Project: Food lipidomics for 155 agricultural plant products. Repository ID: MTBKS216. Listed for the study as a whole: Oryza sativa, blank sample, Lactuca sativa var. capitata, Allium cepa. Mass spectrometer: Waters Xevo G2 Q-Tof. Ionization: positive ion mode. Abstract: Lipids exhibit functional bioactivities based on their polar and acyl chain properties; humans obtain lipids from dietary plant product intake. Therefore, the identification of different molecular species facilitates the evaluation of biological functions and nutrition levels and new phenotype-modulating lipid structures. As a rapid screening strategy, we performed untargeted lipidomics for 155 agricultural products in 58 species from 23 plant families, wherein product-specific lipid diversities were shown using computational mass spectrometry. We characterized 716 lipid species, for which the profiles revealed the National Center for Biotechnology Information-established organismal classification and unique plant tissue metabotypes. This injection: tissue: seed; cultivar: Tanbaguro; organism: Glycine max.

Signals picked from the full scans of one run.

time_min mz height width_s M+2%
13.29 103.9570 1.7e3 18 -
13.29 165.0918 8.2e2 2 -
13.29 275.1641 7.8e2 1 -
13.29 269.1429 6.1e2 3 -
13.30 246.1725 9.0e2 3 -
13.30 193.1273 8.9e2 3 -
13.30 241.1423 5.9e2 7 -
13.31 239.1324 6.3e2 3 -
13.32 209.1191 7.6e2 2 -
13.32 115.0743 6.5e2 3 -
13.32 139.0427 8.3e2 2 -
13.32 257.1387 6.7e2 7 -
13.33 105.9549 8.1e2 14 -
13.33 197.1183 1.0e3 8 -
13.33 139.0534 8.4e2 2 -
13.33 201.1090 7.8e2 2 -
13.33 260.1512 1.0e3 3 -
13.33 251.1260 5.7e2 4 -
13.33 195.1013 5.4e2 3 -
13.34 241.1463 6.1e2 4 -
13.34 225.1105 9.3e2 3 -
13.35 230.1443 1.3e3 2 -
13.35 171.1540 6.9e2 2 -
13.35 134.1193 5.7e2 10 -
13.36 229.1462 1.1e3 6 -
13.36 215.1274 6.1e2 14 -
13.36 253.1464 1.2e3 2 -
13.36 139.0775 1.2e3 6 -
13.36 255.1582 1.1e3 3 -
13.36 155.1112 7.8e2 3 -
13.36 246.1702 7.6e2 3 -
13.36 269.1399 5.9e2 2 -
13.36 217.1081 5.5e2 2 -
13.36 129.0970 8.7e2 3 -
13.36 141.0917 7.8e2 9 -
13.37 181.0890 7.4e2 1 -
13.37 244.1491 6.9e2 3 -
13.37 105.9520 5.8e2 3 -
13.38 213.1131 1.2e3 7 -
13.38 153.0916 1.0e3 2 -
13.38 187.1266 7.7e2 1 -
13.38 211.0920 7.7e2 2 -
13.38 188.9552 1.1e3 1 -
13.38 228.1960 7.6e2 4 -
13.39 139.0496 9.5e2 7 -
13.39 253.1422 1.0e3 2 -
13.39 195.1394 7.0e2 3 -
13.39 209.1168 1.1e3 2 -
13.39 190.9607 8.8e2 4 -
13.40 155.0710 7.6e2 2 -
13.40 195.0992 5.9e2 2 -
13.40 243.1566 5.6e2 2 -
13.40 223.0975 5.5e2 2 -
13.41 167.1068 8.6e2 11 -
13.41 193.1432 6.5e2 3 -
13.41 193.1231 6.3e2 3 -
13.42 267.1238 8.8e2 3 -
13.42 167.0704 6.8e2 2 -
13.42 271.1549 6.5e2 4 -
13.43 185.1198 1.0e3 14 -
13.43 269.1427 7.6e2 3 -
13.43 195.1041 7.0e2 2 -
13.43 251.1240 6.6e2 2 -
13.43 167.1101 9.9e2 3 -
13.43 243.1247 8.5e2 4 -
13.43 149.1329 6.2e2 2 -
13.44 105.9543 8.6e2 3 -
13.44 239.1326 8.6e2 4 -
13.44 197.1530 5.9e2 2 -
13.44 229.1443 1.4e3 8 -
13.44 211.0975 9.7e2 7 -
13.44 157.0849 9.0e2 2 -
13.44 230.1404 7.9e2 1 -
13.44 153.0937 7.1e2 4 -
13.44 169.1223 7.0e2 3 -
13.44 283.1109 6.8e2 2 -
13.44 165.0911 6.0e2 4 -
13.44 239.1225 5.5e2 3 -
13.45 170.1304 1.5e3 3 -
13.45 260.1505 1.3e3 8 -
13.45 213.1089 1.3e3 2 -
13.45 155.1089 1.7e3 2 -
13.45 318.1829 5.4e2 2 -
13.46 188.9565 1.8e3 3 -
13.46 228.1996 1.2e3 4 -
13.46 187.1022 1.0e3 1 -
13.46 201.1130 1.0e3 18 -
13.46 253.1428 1.0e3 2 -
13.46 195.1387 1.0e3 4 -
13.46 181.0879 5.9e2 3 -
13.46 185.0830 1.1e3 1 -
13.46 167.1060 1.1e3 5 -
13.46 195.1253 9.7e2 3 -
13.46 121.1005 5.6e2 2 -
13.46 245.1507 5.9e2 2 -
13.46 272.1490 5.9e2 2 -
13.47 211.1344 2.0e3 32 -
13.47 245.1426 9.3e2 2 -
13.47 391.2841 6.9e2 3 -
13.47 257.1389 6.5e2 4 -
